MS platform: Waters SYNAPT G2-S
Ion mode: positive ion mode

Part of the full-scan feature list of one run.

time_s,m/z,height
1013,429.280,5.0e2
1013,157.975,4.1e2
1013,564.324,3.8e2
1013,303.739,3.8e2
1013,396.765,3.7e2
1013,406.273,5.8e2
1013,496.358,3.7e2
1014,551.317,4.2e2
1014,249.162,3.6e2
1014,474.311,3.6e2
1014,380.754,3.6e2
1016,171.150,3.4e2
1017,546.327,6.1e2
1017,435.236,4.6e2
1019,550.313,4.8e2
1019,663.453,4.7e2
1019,373.758,5.0e2
1019,389.254,4.3e2
1019,489.275,3.6e2
1019,296.194,4.2e2
1019,479.263,3.9e2
1020,295.194,6.0e2
1020,375.261,4.3e2
1020,451.324,5.1e2
1020,789.518,4.7e2
1020,303.739,4.2e2
1020,435.242,3.6e2
1020,225.677,4.9e2
1020,397.300,3.7e2
1021,347.081,4.3e2
1021,282.195,3.6e2
1021,564.355,6.9e2
1021,406.770,4.0e2
1021,147.012,4.3e2
1021,245.066,3.8e2
1021,472.284,4.1e2
1022,375.257,6.8e2
1022,450.797,3.8e2
1022,489.411,6.9e2
1022,563.390,4.0e2
